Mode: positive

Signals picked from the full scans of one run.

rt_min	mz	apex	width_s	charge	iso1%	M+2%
7.46	111.525	1.8e1	4	-	-	-
7.47	156.968	2.9e1	4	-	-	-
7.47	165.985	1.0e1	5	-	-	-
7.48	236.946	1.4e1	4	-	-	-
7.49	100.009	7.1e0	4	-	-	-
7.52	139.990	2.1e1	7	-	-	-
7.52	111.518	1.8e1	9	-	-	-
7.52	180.981	6.1e0	4	-	-	-
7.53	112.017	6.9e1	14	1	16	-
7.53	128.955	4.7e1	7	-	-	-
7.53	169.981	2.0e1	5	-	-	-
7.53	114.976	9.1e0	5	-	-	-
7.53	249.040	4.1e0	4	-	-	-
7.55	158.008	2.6e1	3	-	-	-
7.57	186.963	9.5e1	4	-	-	-
7.57	153.985	1.3e1	3	-	-	-
7.57	112.956	1.1e1	4	-	-	-
7.58	112.513	1.0e1	4	-	-	-
7.58	210.925	8.1e0	5	-	-	-
7.58	114.972	9.1e0	4	-	-	-
7.58	142.993	5.6e0	6	-	-	-
7.60	110.020	4.9e1	13	-	-	-
7.62	149.953	1.3e1	6	-	-	-
7.63	111.519	1.9e1	5	-	-	-
7.65	126.962	7.1e0	4	-	-	-
7.67	141.962	5.1e1	6	-	-	-
7.67	102.100	5.1e0	4	-	-	-
7.69	162.141	3.5e1	3	-	-	-
7.69	102.030	1.4e1	6	-	-	-
7.69	100.506	1.8e1	5	-	-	-
7.70	269.084	9.8e1	6	-	-	-
7.70	137.134	2.1e1	2	-	-	-
7.70	109.109	7.4e0	4	-	-	-
7.71	123.079	1.3e1	3	-	-	-
7.72	119.089	1.2e1	2	-	-	-
7.74	169.989	1.5e1	5	-	-	-
7.74	115.962	1.1e1	9	-	-	-
7.79	115.964	1.6e1	4	-	-	-
7.80	111.521	1.7e1	3	-	-	-
7.81	113.968	5.1e1	10	-	-	-
7.82	139.992	1.4e1	3	-	-	-
7.83	100.509	1.9e1	6	-	-	-
7.83	117.924	5.1e0	4	-	-	-
7.84	112.018	7.3e1	15	-	-	-
7.84	110.023	4.9e1	7	-	-	-
7.84	102.508	5.1e0	5	-	-	-
7.85	141.963	7.3e1	7	-	-	-
7.85	115.966	1.3e1	2	-	-	-
7.85	124.951	3.0e0	5	-	-	-
7.88	236.944	1.2e1	3	-	-	-
7.88	114.022	6.1e0	6	-	-	-
7.89	101.053	6.9e0	5	-	-	-
7.90	110.019	5.0e1	5	-	-	-
7.91	169.979	2.2e1	10	-	-	-
7.91	111.978	1.6e1	6	-	-	-
7.91	607.302	8.1e1	4	-	-	-
7.91	128.959	5.3e1	3	-	-	-
7.91	158.005	2.8e1	11	-	-	-
7.92	550.306	5.4e1	4	-	-	-
7.93	607.316	8.7e1	8	-	-	-
7.93	130.004	1.2e1	5	-	-	-
7.93	738.160	8.1e0	5	-	-	-
7.95	639.238	3.5e1	4	-	-	-
7.96	301.255	4.0e1	7	-	-	-
7.96	608.321	2.7e1	4	-	-	-
7.96	609.335	8.1e0	5	-	-	-
7.96	142.988	8.1e0	4	-	-	-
7.97	145.931	1.6e1	4	-	-	-
7.97	110.022	3.8e1	4	-	-	-
7.97	139.041	1.4e1	4	-	-	-
7.99	141.964	5.7e1	6	-	-	-
7.99	153.982	1.1e1	3	-	-	-
7.99	100.021	6.1e0	4	-	-	-
7.99	637.278	5.2e0	4	-	-	-
8.00	158.011	2.8e1	5	-	-	-
8.03	186.960	9.5e1	7	-	-	-
8.03	115.974	9.1e0	5	-	-	-
8.03	166.990	4.1e0	4	-	-	-
8.04	113.967	5.3e1	14	-	-	-
8.05	110.019	5.3e1	3	-	-	-
8.05	111.518	1.9e1	5	-	-	-
8.05	303.892	1.4e1	5	-	-	-
8.06	141.961	6.9e1	12	-	-	-
8.06	114.968	9.8e0	2	-	-	-
8.08	156.971	2.5e1	7	-	-	-
8.08	102.029	1.4e1	5	-	-	-
8.08	159.973	2.7e1	10	-	-	-
8.08	112.515	1.2e1	2	-	-	-
8.08	144.977	4.7e0	4	-	-	-
8.09	176.958	5.1e0	6	-	-	-
8.12	143.956	1.3e1	3	-	-	-
8.12	117.932	1.1e1	4	-	-	-
8.12	100.016	1.0e1	4	-	-	-
8.12	126.956	4.5e0	4	-	-	-
8.13	140.989	1.7e1	3	-	-	-
8.13	119.049	4.1e0	4	-	-	-
8.13	110.023	4.9e1	8	-	-	-
8.13	111.520	2.2e1	3	-	-	-
8.14	159.968	2.3e1	4	-	-	-
8.14	101.041	1.4e1	7	-	-	-
